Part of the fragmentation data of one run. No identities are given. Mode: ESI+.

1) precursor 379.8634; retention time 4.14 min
103.0535 (16)
104.0536 (16)
110.0690 (16)
120.0802 (100)
129.1027 (60)
130.0844 (14)
147.0414 (13)
147.1141 (14)
167.0851 (13)
199.1095 (20)
200.1401 (20)
225.1073 (14)
246.0901 (16)
263.1036 (16)

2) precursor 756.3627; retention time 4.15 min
110.0702 (23)
136.0768 (22)
155.0806 (16)
173.0924 (17)
185.0906 (18)
187.1071 (21)
195.0889 (17)
252.1074 (16)
510.7683 (14)
546.2771 (16)
610.8004 (19)
720.8350 (24)
742.3671 (23)
756.3671 (100)

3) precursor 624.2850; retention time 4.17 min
120.0813 (2)
187.1430 (2)
215.1382 (2)
233.0936 (2)
331.9521 (2)
393.9705 (6)
413.9780 (4)
415.9713 (3)
475.9965 (3)
477.9890 (5)
540.0049 (16)
541.0080 (4)
558.0134 (5)
622.0284 (100)

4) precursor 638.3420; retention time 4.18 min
129.1029 (51)
147.1126 (73)
154.0961 (59)
155.0801 (100)
172.1069 (61)
173.1271 (93)
183.1493 (43)
200.1024 (45)
201.1223 (61)
215.1382 (44)
233.1490 (44)
244.0918 (46)
260.1962 (75)
452.2143 (44)

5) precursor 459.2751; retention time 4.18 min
120.0810 (100)
129.1028 (21)
143.1175 (68)
157.0970 (34)
167.0822 (19)
171.1121 (18)
173.1279 (21)
185.0921 (45)
204.1337 (38)
245.1289 (18)
280.1638 (35)
298.1761 (20)
300.6895 (21)
303.1996 (21)

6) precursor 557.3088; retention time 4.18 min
120.0803 (93)
129.1015 (100)
130.0853 (40)
136.0750 (42)
147.1114 (51)
175.1171 (44)
183.1482 (95)
187.1068 (36)
201.1224 (36)
211.1456 (38)
212.1031 (41)
228.1289 (47)
231.1124 (72)
249.1213 (57)

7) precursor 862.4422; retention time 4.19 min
120.0807 (7)
129.1024 (5)
171.1123 (8)
203.0999 (6)
287.1389 (5)
343.2381 (6)
357.1759 (10)
387.1877 (6)
413.1824 (7)
414.1892 (6)
541.2494 (6)
542.2433 (6)
859.3983 (5)
862.4409 (100)

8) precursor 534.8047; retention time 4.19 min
110.0707 (22)
120.0804 (31)
136.0769 (25)
143.1158 (18)
159.0903 (16)
171.1115 (24)
171.1486 (16)
173.1274 (18)
175.1152 (31)
201.1192 (20)
215.1386 (25)
270.1082 (21)
285.0742 (100)
310.1705 (18)

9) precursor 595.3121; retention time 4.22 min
110.0709 (56)
120.0803 (100)
129.1009 (62)
136.0753 (83)
147.1141 (58)
169.1321 (70)
173.1263 (79)
183.1492 (80)
185.1635 (57)
187.1118 (69)
201.1212 (54)
226.1136 (55)
234.1208 (57)
289.1256 (53)

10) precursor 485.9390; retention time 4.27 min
110.0712 (63)
120.0805 (72)
129.1017 (70)
136.0756 (100)
139.0964 (50)
157.1069 (39)
169.1317 (35)
173.1277 (64)
175.1206 (89)
199.1781 (36)
249.1448 (64)
271.1781 (33)
277.1366 (44)
294.1668 (65)

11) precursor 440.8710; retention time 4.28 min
110.0715 (100)
120.0811 (52)
136.0756 (63)
166.0598 (18)
174.0900 (16)
192.1004 (18)
225.0983 (14)
227.1127 (27)
235.1174 (30)
237.1232 (38)
257.1393 (18)
283.1447 (17)
314.1426 (15)
400.1619 (16)

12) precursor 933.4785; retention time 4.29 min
127.0860 (2)
175.1183 (4)
183.1506 (2)
244.1321 (2)
245.0935 (4)
302.1421 (4)
319.1714 (2)
327.1670 (3)
358.1772 (6)
484.2238 (4)
559.3055 (2)
615.3215 (3)
704.3421 (3)
933.4795 (100)

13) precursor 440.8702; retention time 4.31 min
110.0716 (100)
120.0801 (52)
136.0759 (45)
166.0598 (16)
185.1678 (12)
192.1006 (17)
207.1166 (15)
225.0984 (10)
227.1154 (31)
235.1171 (30)
237.1219 (31)
257.1413 (14)
382.1458 (9)
400.1636 (13)

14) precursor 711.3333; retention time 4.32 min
120.0802 (19)
136.0758 (100)
137.0800 (25)
157.0948 (26)
159.0911 (23)
201.1201 (26)
227.1028 (29)
229.1130 (21)
244.1645 (30)
253.1134 (29)
286.1375 (29)
301.1831 (27)
329.1693 (26)
346.1282 (25)

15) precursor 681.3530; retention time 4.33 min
110.0697 (30)
120.0799 (100)
129.1014 (77)
136.0757 (47)
141.1002 (30)
169.0965 (30)
173.1250 (32)
201.1211 (33)
219.1503 (87)
235.1061 (33)
263.1033 (55)
301.1437 (29)
303.1665 (39)
573.3319 (31)

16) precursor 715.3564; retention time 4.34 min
120.0783 (25)
129.1037 (11)
136.0755 (100)
137.0787 (11)
157.0980 (18)
173.1278 (10)
185.0889 (14)
187.0726 (11)
213.0879 (13)
231.0998 (16)
253.1189 (45)
265.1194 (15)
286.1378 (17)
334.1378 (13)

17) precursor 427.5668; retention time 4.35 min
110.0723 (31)
120.0804 (100)
129.1029 (63)
136.0759 (19)
147.1135 (22)
157.1356 (20)
162.0913 (23)
207.1134 (79)
215.1376 (33)
235.1115 (18)
243.1321 (17)
244.1260 (26)
244.1633 (36)
245.1856 (18)

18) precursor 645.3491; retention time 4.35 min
120.0799 (79)
153.1009 (75)
187.0723 (35)
187.1062 (38)
201.1065 (97)
216.0974 (33)
217.0793 (33)
228.1329 (39)
229.1017 (100)
233.1627 (34)
235.1090 (44)
255.1458 (44)
272.1688 (44)
376.1671 (71)

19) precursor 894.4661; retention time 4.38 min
159.0887 (21)
187.1433 (100)
215.1378 (68)
216.1376 (32)
298.1754 (32)
316.1856 (77)
317.1884 (24)
344.1825 (48)
401.1621 (20)
427.2123 (23)
531.2673 (24)
558.3084 (24)
639.3635 (28)
894.4579 (25)

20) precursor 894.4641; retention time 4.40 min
157.1007 (23)
187.1443 (100)
188.1468 (22)
200.1339 (24)
201.1208 (26)
215.1406 (45)
229.1185 (27)
243.1358 (21)
298.1745 (50)
299.1775 (22)
316.1841 (30)
344.1806 (27)
345.1909 (23)
558.3114 (39)

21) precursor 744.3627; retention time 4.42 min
129.1027 (64)
136.0738 (27)
186.1240 (25)
247.1097 (50)
260.0867 (48)
283.1754 (100)
284.1781 (24)
286.0995 (22)
331.1235 (27)
384.1516 (30)
402.1599 (65)
529.2788 (77)
741.3492 (37)
742.3558 (25)

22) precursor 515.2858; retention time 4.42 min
110.0716 (43)
120.0794 (100)
129.1035 (70)
143.1176 (35)
155.0790 (45)
173.0899 (39)
173.1265 (38)
199.1083 (36)
201.1235 (90)
215.1373 (66)
229.1223 (48)
271.0600 (40)
343.1607 (35)
486.3006 (48)

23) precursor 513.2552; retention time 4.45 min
120.0808 (100)
129.1019 (41)
155.0813 (40)
171.1132 (30)
173.0925 (32)
173.1268 (30)
175.1190 (29)
185.1644 (29)
197.1251 (30)
201.1233 (53)
213.0822 (41)
215.1382 (76)
229.1218 (36)
262.1194 (31)

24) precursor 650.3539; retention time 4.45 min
110.0716 (100)
120.0797 (65)
129.1018 (93)
175.1180 (69)
183.1503 (50)
185.0916 (50)
187.1058 (49)
201.1229 (81)
213.0872 (49)
229.1179 (51)
235.1184 (74)
332.1307 (52)
641.3500 (63)
650.3596 (74)

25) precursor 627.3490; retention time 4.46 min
120.0817 (70)
129.1015 (47)
141.1016 (53)
155.0811 (48)
183.1474 (48)
205.0932 (51)
212.1019 (92)
262.1181 (65)
297.1525 (63)
297.1893 (100)
325.1851 (70)
409.1890 (47)
410.2755 (47)
551.3619 (52)

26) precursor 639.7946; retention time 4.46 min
110.0698 (47)
120.0806 (59)
129.1026 (100)
159.0912 (48)
175.1158 (47)
181.0474 (52)
187.0697 (51)
201.1211 (66)
226.1557 (50)
229.1168 (44)
235.1055 (54)
244.1687 (45)
313.1819 (59)
635.2759 (45)

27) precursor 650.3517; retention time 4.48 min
110.0707 (100)
120.0803 (31)
136.0767 (28)
155.0827 (31)
173.1240 (29)
175.1194 (35)
185.0903 (32)
201.1205 (50)
213.0868 (45)
235.1176 (44)
249.1572 (31)
399.2253 (29)
641.8497 (33)
650.3519 (44)

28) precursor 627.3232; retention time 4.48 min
120.0801 (100)
129.1013 (49)
136.0734 (48)
175.1168 (40)
177.1023 (48)
200.1436 (41)
201.1219 (65)
205.0963 (52)
212.1003 (56)
232.1405 (40)
262.1172 (78)
325.1830 (58)
328.2234 (66)
410.2751 (46)

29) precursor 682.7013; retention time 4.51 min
120.0819 (43)
129.1017 (100)
136.0764 (33)
143.1180 (33)
159.0897 (33)
173.1288 (97)
185.1647 (30)
187.1106 (39)
201.1216 (73)
215.1360 (37)
229.1155 (42)
358.1562 (31)
485.2157 (27)
622.0247 (30)

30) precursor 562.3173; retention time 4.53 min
110.0703 (45)
120.0794 (100)
129.1001 (65)
136.0719 (66)
155.0805 (46)
159.0915 (72)
173.1322 (63)
185.0937 (84)
197.1306 (56)
201.1202 (60)
215.1403 (49)
217.1342 (66)
245.1286 (54)
427.2285 (46)

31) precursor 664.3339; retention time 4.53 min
110.0704 (43)
120.0794 (41)
136.0742 (32)
173.1325 (39)
185.1249 (29)
187.1059 (49)
187.1432 (61)
199.1820 (55)
201.1233 (100)
213.0850 (30)
215.0997 (30)
215.1372 (33)
217.1317 (32)
427.1852 (32)

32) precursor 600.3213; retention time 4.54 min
115.0511 (38)
120.0815 (100)
129.1028 (93)
136.0729 (73)
157.1329 (92)
185.1245 (80)
211.1445 (38)
227.1011 (42)
227.1739 (57)
242.1504 (71)
244.0900 (44)
342.1299 (66)
455.2176 (42)
598.3158 (40)

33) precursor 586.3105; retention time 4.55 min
110.0703 (42)
120.0804 (94)
129.1022 (28)
130.0883 (46)
136.0760 (41)
143.1174 (31)
145.0967 (39)
147.1125 (33)
173.0917 (43)
183.1455 (27)
185.1628 (100)
201.1226 (34)
213.1595 (42)
217.0871 (33)

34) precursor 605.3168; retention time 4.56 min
120.0801 (57)
129.1013 (47)
157.1344 (20)
159.0783 (17)
173.1286 (19)
185.1634 (100)
189.0852 (18)
197.1286 (22)
198.1256 (20)
201.1255 (30)
204.1328 (32)
213.1607 (35)
242.1530 (30)
251.1457 (18)

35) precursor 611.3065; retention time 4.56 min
110.0708 (17)
120.0815 (15)
129.1026 (34)
136.0764 (37)
173.1279 (100)
174.1273 (20)
175.1184 (16)
180.0991 (23)
197.1291 (14)
201.1201 (20)
229.1110 (15)
240.1296 (15)
245.0719 (17)
260.1976 (17)

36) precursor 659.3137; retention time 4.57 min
120.0798 (39)
124.0842 (31)
129.1039 (30)
136.0761 (100)
159.0921 (41)
185.0926 (28)
201.1248 (29)
202.1259 (23)
215.1387 (28)
226.1177 (24)
322.1888 (27)
398.7211 (25)
548.2836 (25)
657.3558 (25)

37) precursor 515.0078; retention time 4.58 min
110.0716 (35)
159.0920 (14)
169.0984 (11)
173.1276 (12)
185.0923 (18)
187.1073 (28)
201.1227 (59)
213.0864 (25)
215.1020 (25)
223.1557 (11)
229.1185 (20)
271.0591 (100)
344.1441 (13)
427.1823 (12)

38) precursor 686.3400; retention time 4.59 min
110.0718 (50)
120.0817 (38)
130.0644 (36)
147.1087 (36)
187.1060 (58)
201.1221 (100)
213.0857 (52)
213.1563 (35)
215.1019 (76)
215.1343 (42)
229.1187 (70)
271.0604 (37)
344.1464 (46)
427.1769 (57)

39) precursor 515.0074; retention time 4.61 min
110.0716 (40)
129.1018 (23)
143.0816 (33)
173.1296 (27)
185.0911 (28)
187.1059 (31)
191.0844 (24)
201.1234 (100)
213.0854 (60)
229.1171 (34)
271.0597 (95)
301.1867 (24)
344.1466 (21)
441.1942 (22)

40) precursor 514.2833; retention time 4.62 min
110.0714 (48)
129.1021 (36)
143.0821 (32)
173.1284 (22)
185.0904 (33)
187.1072 (28)
191.0836 (19)
201.1232 (100)
213.0866 (61)
229.1178 (34)
244.1627 (20)
301.1846 (51)
344.1441 (31)
441.1980 (24)

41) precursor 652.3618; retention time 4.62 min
175.1180 (28)
185.1644 (100)
186.1674 (17)
199.1067 (41)
213.1594 (97)
215.1390 (21)
227.1012 (58)
288.2040 (25)
314.2056 (30)
340.1857 (35)
495.7644 (51)
496.2658 (20)
546.2872 (24)
546.7962 (20)

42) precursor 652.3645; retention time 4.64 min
136.0758 (18)
175.1176 (20)
185.1642 (100)
199.1064 (35)
213.1592 (80)
215.1378 (19)
227.1028 (42)
288.2021 (29)
314.2065 (24)
488.2782 (18)
495.7650 (43)
496.2654 (30)
546.2895 (18)
546.7930 (17)

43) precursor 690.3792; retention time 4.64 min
120.0814 (89)
129.1028 (87)
187.1088 (43)
201.1203 (32)
235.1084 (36)
244.1654 (100)
249.1233 (30)
277.1165 (66)
315.1602 (29)
316.1639 (31)
364.1479 (48)
390.2063 (26)
477.2333 (28)
690.3737 (77)

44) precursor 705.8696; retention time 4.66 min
129.1019 (65)
136.0751 (47)
159.0762 (47)
185.0907 (47)
187.0708 (80)
201.1221 (66)
213.0856 (100)
300.1523 (40)
312.1572 (49)
357.1789 (37)
426.1967 (53)
539.2721 (41)
683.3837 (38)
698.3743 (44)

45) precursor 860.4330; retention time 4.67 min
185.0920 (54)
186.0919 (35)
213.0853 (48)
344.1357 (39)
415.1819 (48)
426.1916 (59)
487.2501 (71)
577.7880 (100)
578.2855 (63)
578.7859 (37)
616.2967 (45)
663.3271 (40)
663.8321 (41)
843.4228 (37)

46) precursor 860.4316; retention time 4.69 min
129.1002 (31)
213.0875 (75)
218.1539 (36)
226.1542 (40)
312.1557 (53)
415.1839 (45)
416.1807 (32)
487.2477 (60)
577.7919 (95)
578.2881 (100)
663.3319 (33)
812.4104 (32)
843.4294 (37)
858.4865 (31)

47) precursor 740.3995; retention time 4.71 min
102.0532 (41)
120.0813 (63)
129.1019 (27)
136.0751 (60)
171.1134 (100)
175.1183 (56)
183.1496 (32)
201.1240 (34)
300.1554 (88)
387.2712 (46)
571.3879 (34)
590.8220 (27)
685.4330 (45)
740.3965 (50)

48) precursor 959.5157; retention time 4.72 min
136.0755 (38)
183.1463 (24)
244.1636 (100)
245.1706 (25)
290.1115 (28)
438.2708 (27)
462.1617 (25)
480.1672 (37)
514.2699 (26)
593.2659 (42)
632.2651 (29)
713.3425 (24)
888.5227 (25)
959.5085 (59)

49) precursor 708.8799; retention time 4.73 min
115.0882 (37)
129.1021 (100)
130.0885 (39)
136.0750 (92)
155.0814 (56)
181.0967 (48)
199.1088 (55)
227.1017 (74)
260.1988 (41)
284.1198 (37)
312.1543 (59)
358.2046 (69)
401.1762 (63)
426.1924 (38)

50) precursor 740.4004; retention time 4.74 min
102.0541 (37)
120.0803 (65)
136.0753 (53)
171.1120 (83)
175.1174 (67)
187.0721 (30)
274.1865 (36)
300.1549 (100)
387.2714 (61)
500.3566 (33)
571.3939 (33)
685.4319 (53)
686.4314 (29)
740.3973 (46)

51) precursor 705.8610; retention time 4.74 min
129.1019 (100)
136.0762 (90)
147.1133 (37)
155.0807 (67)
169.1335 (34)
183.0739 (36)
199.1100 (68)
201.1213 (62)
227.1012 (42)
284.1212 (52)
312.1566 (60)
384.1526 (42)
401.1751 (61)
694.3038 (62)

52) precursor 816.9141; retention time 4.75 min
189.0661 (18)
216.0958 (36)
226.1539 (22)
244.1647 (89)
303.1102 (26)
386.1514 (45)
404.1589 (19)
470.2610 (100)
471.2594 (24)
489.2464 (18)
499.2333 (24)
517.2419 (19)
548.2733 (18)
569.3220 (18)

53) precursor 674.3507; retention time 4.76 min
120.0804 (100)
129.1029 (84)
136.0765 (82)
143.1173 (57)
147.1110 (90)
155.0817 (78)
201.1221 (49)
207.1123 (47)
227.1051 (61)
229.1186 (47)
229.1591 (50)
244.1638 (75)
286.1775 (51)
326.2112 (52)

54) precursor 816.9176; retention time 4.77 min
129.0990 (20)
161.0747 (27)
198.0865 (24)
215.1389 (22)
216.0975 (28)
244.1660 (77)
315.1646 (28)
336.1166 (20)
386.1513 (28)
470.2621 (100)
471.2610 (32)
499.2317 (21)
517.2397 (29)
698.4592 (23)

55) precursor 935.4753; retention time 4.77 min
129.1005 (31)
130.1065 (19)
138.0635 (18)
171.1093 (19)
173.1254 (24)
202.0835 (21)
214.1120 (18)
228.1341 (20)
495.2357 (20)
687.3502 (18)
708.3097 (20)
754.8846 (17)
926.9699 (29)
935.4714 (100)

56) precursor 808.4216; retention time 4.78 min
136.0756 (35)
159.0938 (33)
185.1274 (100)
199.1407 (27)
201.1205 (40)
215.1385 (47)
231.0963 (36)
271.0610 (28)
298.2122 (61)
330.1654 (27)
397.2795 (55)
413.2315 (29)
429.2321 (38)
806.4355 (30)

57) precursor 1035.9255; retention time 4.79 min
231.0612 (13)
273.0732 (23)
388.0984 (66)
473.1897 (33)
501.1840 (91)
502.1873 (25)
572.2202 (100)
573.2275 (31)
643.2566 (72)
644.2548 (19)
756.3350 (24)
757.3413 (18)
855.4047 (16)
887.3242 (15)

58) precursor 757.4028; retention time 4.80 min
120.0799 (15)
136.0753 (14)
174.0599 (28)
213.0848 (16)
286.1439 (12)
289.0842 (37)
346.1053 (100)
347.1099 (18)
431.1984 (26)
459.1884 (34)
478.7833 (28)
479.2745 (15)
528.3091 (14)
757.4070 (28)

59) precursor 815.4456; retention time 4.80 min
136.0770 (40)
187.1090 (43)
215.1378 (90)
225.1225 (38)
228.1362 (34)
243.1331 (39)
244.1643 (77)
276.1617 (28)
326.1747 (30)
342.2045 (29)
404.1619 (35)
470.2588 (100)
698.4583 (28)
811.4382 (36)

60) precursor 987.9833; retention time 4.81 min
173.1272 (83)
201.1226 (76)
215.1362 (30)
228.1408 (34)
272.1711 (100)
314.2075 (65)
403.2144 (81)
531.2657 (51)
644.3345 (31)
646.3005 (41)
647.2943 (38)
713.3528 (38)
979.5180 (32)
987.9882 (47)

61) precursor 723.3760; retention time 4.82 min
120.0796 (36)
173.1284 (33)
187.1064 (65)
197.1251 (33)
198.1289 (33)
226.0816 (48)
227.1727 (32)
243.1132 (37)
243.1335 (52)
282.1788 (100)
300.1905 (70)
339.1614 (38)
468.2167 (31)
486.2188 (34)

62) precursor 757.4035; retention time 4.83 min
129.1024 (16)
174.0569 (23)
213.0877 (19)
214.1219 (15)
258.1471 (15)
289.0835 (41)
346.1053 (100)
347.1073 (23)
431.1943 (16)
459.1924 (28)
558.2555 (15)
754.4131 (76)
755.4138 (41)
757.4106 (40)

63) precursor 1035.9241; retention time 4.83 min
200.0994 (17)
229.1549 (18)
273.0742 (19)
354.1747 (16)
388.0941 (64)
473.1893 (50)
501.1798 (72)
572.2176 (100)
573.2087 (32)
643.2530 (54)
644.2582 (26)
756.3375 (30)
855.4026 (22)
1035.9315 (61)

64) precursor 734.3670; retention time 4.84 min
120.0807 (34)
167.0793 (35)
185.0933 (50)
187.1066 (29)
201.1256 (35)
219.1477 (61)
280.1665 (59)
282.1756 (35)
298.1765 (100)
397.2445 (77)
413.2151 (31)
486.2911 (58)
544.3170 (32)
643.3837 (33)

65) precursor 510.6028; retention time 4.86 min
120.0801 (100)
129.1028 (64)
136.0749 (29)
158.0897 (37)
171.1483 (88)
175.1185 (58)
199.1422 (30)
201.1225 (31)
226.1181 (36)
244.1287 (33)
251.1006 (30)
279.0962 (28)
305.1609 (53)
344.1428 (26)

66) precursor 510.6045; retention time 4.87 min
120.0814 (72)
129.1024 (79)
136.0759 (39)
158.0899 (28)
171.1490 (100)
175.1182 (76)
190.0983 (23)
209.0910 (28)
226.1181 (38)
251.1045 (36)
279.0972 (22)
305.1595 (30)
322.1835 (28)
435.2698 (31)

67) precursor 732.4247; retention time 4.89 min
120.0799 (26)
129.1024 (35)
136.0758 (33)
157.0994 (31)
185.0902 (79)
247.1478 (30)
252.1669 (35)
270.1802 (30)
280.1648 (79)
298.1770 (100)
369.2472 (28)
397.2409 (81)
486.2891 (94)
732.4292 (29)

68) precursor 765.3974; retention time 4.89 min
120.0813 (62)
129.1028 (42)
136.0751 (46)
171.1479 (82)
185.0939 (54)
199.1459 (52)
213.0866 (45)
215.1388 (100)
229.1203 (37)
243.1325 (95)
258.1569 (47)
300.1569 (67)
326.1754 (44)
765.3948 (71)

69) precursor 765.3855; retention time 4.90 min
136.0766 (40)
173.1238 (27)
185.0933 (30)
193.0965 (25)
199.1442 (44)
201.1244 (28)
215.1395 (78)
227.1002 (40)
243.1322 (33)
300.1539 (100)
326.1677 (26)
435.2213 (52)
439.1848 (31)
765.3901 (38)

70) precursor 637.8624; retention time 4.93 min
120.0807 (12)
129.1020 (11)
136.0750 (32)
171.1482 (18)
173.1288 (10)
185.1626 (19)
199.1428 (15)
199.1796 (75)
213.1586 (10)
227.1749 (100)
230.1142 (10)
263.1361 (13)
326.2427 (26)
425.3054 (16)

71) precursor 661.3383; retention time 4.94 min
120.0812 (15)
173.1279 (100)
174.1315 (17)
175.1184 (18)
201.1229 (51)
219.0777 (15)
247.0743 (20)
274.1866 (15)
304.0941 (13)
316.1490 (28)
362.0978 (13)
474.2631 (14)
587.3501 (27)
588.3535 (16)

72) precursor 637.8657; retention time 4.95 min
136.0752 (13)
171.1485 (19)
175.1186 (19)
199.1439 (14)
199.1797 (72)
200.1831 (12)
213.1585 (11)
227.1749 (100)
228.1774 (14)
256.1444 (12)
284.1393 (11)
326.2419 (35)
344.1834 (14)
425.3098 (8)

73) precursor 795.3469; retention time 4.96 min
102.0570 (34)
110.0707 (44)
120.0813 (100)
129.1011 (40)
132.1017 (38)
136.0752 (74)
158.0916 (39)
175.1195 (39)
181.0606 (35)
185.1603 (38)
201.1247 (69)
213.1563 (35)
216.0986 (38)
226.0759 (47)

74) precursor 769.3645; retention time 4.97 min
129.1020 (66)
147.1120 (46)
159.0868 (38)
185.0907 (44)
201.1237 (38)
211.1431 (46)
214.1532 (37)
218.1496 (49)
226.1162 (63)
229.1162 (56)
242.1492 (57)
244.1285 (41)
470.2216 (44)
769.3725 (100)

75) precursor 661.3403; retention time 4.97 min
120.0815 (26)
129.1000 (27)
159.0918 (25)
173.0903 (17)
173.1262 (100)
175.1181 (33)
201.1216 (40)
215.1419 (17)
247.0703 (22)
274.1861 (21)
316.1485 (50)
474.2687 (22)
587.3497 (22)
588.3580 (17)

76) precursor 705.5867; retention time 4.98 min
104.0525 (32)
120.0802 (58)
129.1019 (88)
141.0656 (52)
159.0757 (100)
187.0706 (55)
217.0836 (36)
221.1271 (50)
226.1173 (39)
226.1538 (42)
247.0727 (41)
331.1616 (80)
644.3480 (29)
644.8538 (32)

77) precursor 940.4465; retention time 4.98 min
129.1024 (54)
159.0742 (46)
187.0722 (52)
199.1080 (45)
226.1205 (51)
226.1520 (55)
331.1557 (100)
462.2637 (34)
534.1802 (36)
538.2679 (37)
644.3556 (69)
644.8459 (78)
663.2490 (45)
940.4496 (47)

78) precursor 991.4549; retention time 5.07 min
120.0820 (45)
136.0750 (100)
215.1355 (27)
229.1149 (29)
283.1442 (77)
389.2222 (40)
419.1911 (24)
462.2645 (38)
480.2721 (46)
538.2676 (32)
554.2381 (28)
617.3232 (26)
676.2902 (36)
991.4493 (25)

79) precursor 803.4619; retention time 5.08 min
185.0904 (67)
280.1641 (95)
298.1740 (86)
337.2531 (47)
397.2433 (61)
462.2653 (62)
480.2733 (94)
486.2896 (100)
502.2605 (61)
538.2769 (63)
597.3290 (57)
615.3500 (62)
633.3575 (47)
714.4224 (66)

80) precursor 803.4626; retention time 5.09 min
120.0813 (29)
185.0917 (51)
270.1799 (27)
280.1650 (58)
298.1754 (90)
314.1496 (33)
397.2415 (47)
486.2916 (100)
487.2907 (30)
597.3372 (56)
615.3457 (40)
633.3577 (27)
714.4161 (39)
803.4592 (27)

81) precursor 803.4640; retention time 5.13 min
120.0806 (38)
167.0795 (33)
185.0914 (52)
280.1638 (62)
298.1749 (99)
397.2433 (67)
468.2805 (34)
480.2747 (34)
486.2907 (100)
487.2928 (38)
597.3373 (44)
615.3482 (42)
714.4153 (33)
803.4572 (34)

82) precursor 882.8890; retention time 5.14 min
158.0456 (34)
231.0585 (39)
273.0699 (40)
388.0983 (100)
438.1873 (23)
473.1857 (46)
480.2700 (23)
501.1801 (97)
572.2171 (92)
582.2339 (26)
643.2550 (65)
696.2767 (23)
756.3310 (28)
855.4051 (20)

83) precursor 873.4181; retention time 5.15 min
158.0464 (15)
215.1394 (25)
273.0733 (18)
388.0990 (65)
462.2700 (16)
473.1823 (47)
480.2780 (22)
501.1821 (68)
502.1845 (24)
572.2177 (100)
573.2205 (18)
643.2567 (62)
644.2578 (22)
756.3395 (18)

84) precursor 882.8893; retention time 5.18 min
126.0228 (37)
158.0452 (47)
159.0890 (49)
256.1593 (38)
388.0955 (54)
480.2879 (41)
501.1818 (90)
572.2133 (73)
573.2283 (37)
643.2557 (100)
711.3811 (38)
756.3375 (41)
811.2983 (53)
855.3876 (39)

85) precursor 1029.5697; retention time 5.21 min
126.0225 (10)
335.2357 (16)
353.2493 (8)
460.2492 (22)
462.2664 (20)
478.2610 (50)
479.2635 (23)
480.2757 (54)
481.2774 (15)
496.2719 (100)
497.2758 (24)
498.2802 (16)
514.2830 (42)
515.2875 (10)

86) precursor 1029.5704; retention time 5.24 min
335.2367 (15)
337.2527 (5)
353.2431 (7)
460.2511 (22)
462.2645 (17)
478.2619 (44)
479.2644 (17)
480.2756 (41)
481.2800 (13)
496.2719 (100)
497.2740 (32)
498.2798 (12)
514.2837 (47)
515.2845 (19)

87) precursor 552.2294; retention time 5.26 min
102.0576 (3)
183.1446 (3)
201.1235 (4)
343.1629 (3)
516.2079 (4)
518.2227 (10)
519.2349 (4)
534.2144 (15)
535.2283 (4)
536.2346 (24)
537.2376 (6)
544.7286 (4)
545.2457 (4)
552.2302 (100)

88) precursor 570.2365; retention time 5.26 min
159.0885 (11)
201.1203 (14)
233.1653 (11)
343.1623 (17)
534.1982 (15)
536.2332 (12)
550.1959 (11)
552.2296 (100)
552.7139 (10)
553.2279 (33)
554.2453 (40)
555.2466 (15)
555.2814 (11)
570.2354 (22)

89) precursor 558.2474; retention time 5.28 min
159.0913 (14)
185.1060 (12)
199.1089 (14)
213.1580 (16)
504.2121 (18)
520.2349 (16)
522.2254 (33)
536.2217 (14)
538.2346 (20)
540.2446 (15)
555.2441 (27)
556.2394 (37)
556.7263 (12)
558.2465 (100)

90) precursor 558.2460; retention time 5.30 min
120.0787 (10)
167.0777 (11)
213.0859 (11)
344.1245 (11)
522.2289 (12)
534.2252 (10)
537.2288 (12)
538.2338 (13)
539.2397 (17)
540.2308 (14)
552.2242 (12)
555.2455 (22)
556.2316 (12)
558.2446 (100)

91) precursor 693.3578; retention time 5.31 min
120.0815 (55)
129.1025 (38)
159.0901 (32)
169.0929 (32)
175.0845 (37)
187.0749 (35)
202.1315 (41)
209.0565 (44)
226.0862 (37)
244.0887 (36)
324.2273 (51)
334.1581 (100)
551.2851 (34)
553.2364 (40)

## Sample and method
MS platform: maXis
Preparation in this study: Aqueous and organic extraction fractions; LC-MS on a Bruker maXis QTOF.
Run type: pooled QC
Project: Mouse dataset
Keywords: Mouse
MassIVE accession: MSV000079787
